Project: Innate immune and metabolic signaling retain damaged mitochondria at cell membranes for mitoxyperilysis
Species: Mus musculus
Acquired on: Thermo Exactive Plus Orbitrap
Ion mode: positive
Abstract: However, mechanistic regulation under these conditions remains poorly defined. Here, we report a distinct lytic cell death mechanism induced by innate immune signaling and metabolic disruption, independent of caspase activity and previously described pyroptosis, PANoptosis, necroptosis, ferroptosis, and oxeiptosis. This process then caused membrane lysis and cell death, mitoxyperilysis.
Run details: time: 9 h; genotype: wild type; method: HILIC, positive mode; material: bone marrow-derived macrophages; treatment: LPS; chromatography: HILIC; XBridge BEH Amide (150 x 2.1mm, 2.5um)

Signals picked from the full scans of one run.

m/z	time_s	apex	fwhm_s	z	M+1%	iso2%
171.989	1463	5.2e5	53	-	-	-
214.987	1463	5.0e5	142	-	-	-
98.512	1463	3.6e5	65	-	-	-
113.964	1463	3.4e5	65	-	-	-
99.512	1463	3.0e5	130	-	-	-
277.072	1463	2.9e5	60	-	-	-
118.967	1463	2.3e5	178	-	-	-
114.947	1466	6.5e5	62	-	-	-
175.001	1466	6.3e5	183	-	-	-
131.961	1466	5.4e5	111	-	-	-
156.975	1466	5.1e5	65	-	-	-
98.961	1466	3.3e5	173	-	-	-
158.973	1466	2.9e5	118	-	-	-
161.968	1466	2.9e5	157	-	-	-
111.984	1468	6.0e5	65	-	-	-
131.974	1468	5.3e5	82	-	-	-
158.978	1468	2.4e5	140	-	-	-
255.963	1470	2.7e5	74	-	-	-
113.951	1470	2.1e5	137	-	-	-
172.988	1473	1.4e6	154	-	-	-
191.971	1473	5.3e5	115	-	-	-
187.133	1473	4.5e5	1161	-	-	-
215.995	1473	2.0e5	55	-	-	-
190.987	1475	4.1e5	86	-	-	-
193.996	1475	3.9e5	190	-	-	-
160.005	1475	2.7e5	65	-	-	-
176.996	1475	2.4e5	115	-	-	-
133.975	1480	9.0e5	115	-	-	-
135.970	1480	3.2e5	183	-	-	-
241.158	1485	3.3e5	1142	-	-	-
171.101	1526	2.5e5	273	-	-	-
173.117	1533	2.6e5	1149	-	-	-
74.060	1545	1.9e6	375	-	-	-
370.103	1547	2.2e5	24	-	-	-
344.146	1557	6.5e5	60	-	-	-
344.142	1557	4.6e5	63	-	-	-
176.092	1557	4.3e5	65	-	-	-
263.146	1557	2.9e5	60	-	-	-
342.136	1559	2.0e5	70	2	37	-
685.279	1567	1.5e6	55	1	28	-
371.104	1571	2.2e5	63	-	-	-
208.991	1600	2.0e5	164	-	-	-
161.024	1620	2.5e5	173	-	-	-
84.044	1622	4.6e5	1166	-	-	-
95.085	1637	3.4e5	1157	-	-	-
72.081	1644	2.0e6	82	1	5	-
89.107	1644	5.8e5	77	-	-	-
171.101	1646	2.3e5	53	-	-	-
86.060	1668	3.4e5	1164	-	-	-
203.069	1671	2.5e5	139	-	-	-
201.072	1675	1.9e6	137	-	-	-
103.006	1675	2.7e5	118	-	-	-
121.016	1675	2.2e5	108	-	-	-
266.035	1678	6.2e5	86	1	22	-
82.537	1678	6.0e5	122	-	-	-
179.040	1678	4.5e5	127	-	-	-
286.043	1678	3.4e5	89	-	-	-
82.014	1678	2.6e5	118	-	-	-
235.169	1678	2.2e5	1149	-	-	-
143.019	1680	2.3e6	132	1	5	15
125.025	1680	1.7e6	130	-	-	-
167.048	1680	4.0e5	125	-	-	-
82.998	1683	6.7e5	127	-	-	-
243.019	1683	4.8e5	86	1	21	29
261.030	1683	3.3e5	94	-	-	-
225.009	1683	2.8e5	91	1	26	33
144.020	1683	2.8e5	130	-	-	-
284.046	1685	1.1e6	96	1	25	-
169.086	1685	3.2e5	1169	-	-	-
143.036	1687	2.3e6	137	1	10	5
183.061	1687	1.3e6	125	-	-	-
202.056	1687	9.8e5	137	1	12	-
245.123	1687	9.4e5	134	1	12	-
161.046	1687	7.8e5	132	-	-	-
163.027	1687	4.6e5	139	-	-	-
343.083	1687	2.3e5	79	-	-	-
202.073	1687	2.2e5	120	-	-	-
165.051	1690	2.7e6	125	1	13	-
302.056	1690	4.5e5	86	-	-	-
71.029	1690	3.9e5	113	-	-	-
242.035	1690	2.5e5	103	-	-	-
102.009	1690	2.3e5	115	-	-	-
91.542	1690	2.0e5	96	-	-	-
203.040	1692	2.6e5	134	-	-	-
185.046	1695	6.5e5	122	-	-	-
101.008	1697	1.7e6	142	-	-	-
119.019	1699	1.3e6	122	1	14	-
186.043	1699	7.2e5	134	-	-	-
162.030	1699	4.3e5	115	-	-	-
185.049	1699	3.3e5	139	-	-	-
155.107	1735	3.9e5	1154	-	-	-
263.146	1750	8.4e5	105	-	-	-
127.075	1766	3.4e5	1142	-	-	-
258.997	1790	3.7e5	173	-	-	-
300.023	1805	3.3e5	132	-	-	-
240.986	1817	4.1e5	173	-	-	-
171.101	1822	2.5e5	836	-	-	-
177.007	1826	9.0e5	398	-	-	-
153.127	1826	2.1e5	1137	-	-	-
153.091	1834	3.0e5	1169	-	-	-
